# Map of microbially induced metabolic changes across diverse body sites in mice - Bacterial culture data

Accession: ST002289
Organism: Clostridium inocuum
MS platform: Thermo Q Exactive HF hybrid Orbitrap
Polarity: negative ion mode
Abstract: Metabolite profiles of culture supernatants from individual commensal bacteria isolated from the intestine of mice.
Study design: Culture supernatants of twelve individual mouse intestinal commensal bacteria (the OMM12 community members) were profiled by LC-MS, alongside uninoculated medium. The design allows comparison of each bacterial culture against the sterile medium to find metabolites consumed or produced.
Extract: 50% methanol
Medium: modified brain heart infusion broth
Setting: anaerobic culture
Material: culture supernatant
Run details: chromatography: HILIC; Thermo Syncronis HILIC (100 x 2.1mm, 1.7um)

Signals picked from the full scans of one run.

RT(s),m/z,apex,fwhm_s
312,243.134,1.1e4,11
313,284.124,2.9e4,11
314,134.865,8.2e4,29
314,157.061,5.8e4,5
314,455.213,1.8e4,5
315,182.056,1.3e4,6
315,260.092,9.9e3,5
315,262.038,1.8e4,5
316,185.949,3.0e4,27
316,575.201,1.3e4,4
316,185.027,1.2e4,11
316,272.124,1.0e4,8
317,90.933,8.9e4,55
317,310.064,2.5e4,11
317,89.008,2.2e4,8
317,192.944,1.6e4,52
317,189.857,1.2e4,17
317,327.093,9.9e3,4
318,231.097,8.3e4,5
318,222.043,4.3e4,5
318,85.029,3.6e4,5
318,111.008,2.6e4,5
318,278.069,1.5e4,6
318,310.118,1.2e4,4
318,227.049,1.0e4,4
318,176.056,5.4e4,7
318,190.949,4.7e4,49
318,374.129,3.3e4,49
318,183.029,9.6e3,8
319,179.055,7.7e4,9
319,225.061,4.4e4,9
319,187.860,1.7e4,15
319,269.086,1.7e4,8
319,263.102,1.4e4,13
319,146.959,1.2e4,52
320,215.032,1.9e4,9
320,356.145,1.6e4,8
320,136.861,1.4e4,34
321,101.024,1.8e4,32
321,254.066,3.7e4,7
321,92.929,3.7e4,49
321,164.057,3.4e4,5
321,356.254,3.3e4,4
321,226.035,2.5e4,8
321,113.024,1.3e4,14
322,150.916,9.6e3,52
323,625.300,3.7e4,6
323,262.910,1.1e4,14
323,196.921,1.1e4,47
323,277.082,9.9e3,5
324,264.071,1.2e4,8
324,227.066,1.1e4,6
324,172.988,9.9e3,5
324,273.108,7.4e4,5
324,217.082,2.2e4,5
324,135.026,1.7e4,8
324,157.013,1.2e4,5
324,104.929,1.1e4,54
324,239.139,9.7e3,5
325,196.072,6.0e4,5
325,102.933,2.4e4,52
325,291.097,2.3e4,6
325,282.069,1.9e4,6
325,250.059,1.8e4,6
325,372.155,1.6e4,5
325,260.087,1.4e4,5
325,304.114,1.3e4,6
325,299.098,1.3e4,5
325,296.099,1.1e4,4
325,274.074,1.1e4,13
325,258.936,1.0e4,43
326,136.894,2.0e4,46
327,444.160,1.2e4,6
327,115.920,7.4e4,13
327,345.092,5.1e4,7
327,171.040,4.1e4,6
327,269.038,3.1e4,5
327,161.056,2.5e4,6
327,560.234,1.5e4,4
327,110.035,1.2e4,82
328,331.107,8.3e4,29
328,118.050,2.6e4,6
328,505.192,1.6e4,8
328,629.265,1.3e4,4
329,180.812,3.6e4,8
329,164.835,2.7e4,23
329,344.145,1.5e4,5
329,182.810,1.2e4,8
329,227.797,1.1e4,5
330,268.752,8.9e4,6
330,148.918,7.9e4,54
330,224.762,7.7e4,5
330,199.071,7.0e4,5
330,220.766,4.4e4,5
330,204.790,4.3e4,5
330,180.813,3.7e4,8
330,272.748,3.4e4,6
330,225.087,3.4e4,30
330,206.788,3.4e4,4
330,185.844,3.0e4,12
330,328.150,2.9e4,5
330,208.786,2.4e4,5
330,226.760,1.6e4,5
330,148.904,1.2e4,5
330,296.037,1.1e4,5
330,229.795,9.9e3,5
330,366.022,9.8e3,4
330,305.080,5.6e4,5
330,265.043,5.3e4,5
330,183.847,5.2e4,12
330,290.102,1.8e4,7
330,385.012,1.2e4,5
330,146.906,1.1e4,6
330,171.029,1.0e4,6
331,208.027,1.7e4,7
331,287.123,1.7e4,7
331,368.082,1.2e4,7
331,387.010,9.7e3,5
332,222.043,6.4e4,6
332,390.102,2.9e4,8
332,341.063,2.3e4,7
332,419.079,1.2e4,8
332,395.118,1.2e4,7
333,139.984,1.8e4,5
334,184.108,3.8e4,5
334,270.145,1.5e4,8
334,174.040,7.3e4,6
334,324.080,2.2e4,5
334,311.157,1.9e4,4
334,526.232,1.9e4,5
334,388.171,1.5e4,5
334,566.281,1.3e4,4
334,165.891,1.1e4,27
335,331.106,8.9e4,8
335,196.072,8.0e4,5
335,282.069,3.7e4,5
335,194.996,3.5e4,4
335,250.059,2.8e4,5
335,299.098,1.8e4,6
335,260.087,1.5e4,6
335,125.035,1.1e4,5
336,304.114,1.8e4,5
337,375.139,1.5e4,12
337,288.119,1.1e4,5
337,204.050,1.1e4,7
337,166.054,6.1e4,73
337,320.074,5.3e4,69
337,146.982,2.7e4,62
337,270.108,1.0e4,6
338,128.932,7.1e4,5
338,259.092,3.5e4,5
339,185.949,1.8e4,11
339,82.946,1.3e4,4
339,453.197,9.6e3,5
340,112.040,1.7e4,6
340,160.024,9.7e3,8
340,190.017,7.4e4,6
340,227.077,3.5e4,5
340,291.097,3.2e4,6
340,226.799,2.8e4,89
341,227.049,4.0e4,5
341,188.056,4.0e4,5
341,159.868,1.7e4,20
341,263.139,1.6e4,3
341,273.144,1.0e4,13
342,263.102,2.0e4,5
342,249.805,1.6e4,14
342,159.866,1.3e4,20
342,216.050,9.6e3,5
343,180.876,7.9e4,17
343,173.056,4.4e4,8
343,425.239,3.0e4,5
343,140.985,2.5e4,67
343,101.980,2.1e4,30
343,257.113,1.9e4,5
343,316.113,1.2e4,5
343,327.092,1.2e4,12
343,194.923,7.5e4,58
343,226.801,6.9e4,42
343,332.099,6.2e4,60
343,217.047,4.3e4,14
343,284.098,3.5e4,58
343,179.879,1.3e4,19
343,432.028,1.1e4,41
343,275.069,1.0e4,5
343,246.061,1.0e4,5
344,266.087,9.5e4,12
344,260.915,3.3e4,70
344,98.972,3.3e4,45
344,227.076,2.9e4,11
344,322.072,1.9e4,45
344,219.044,1.2e4,17
344,144.030,9.9e3,8
344,302.134,9.8e3,8
345,372.114,2.3e4,18
345,262.910,1.4e4,17
346,331.103,5.6e4,32
346,271.102,2.8e4,10
346,112.051,2.7e4,5
346,328.150,2.6e4,5
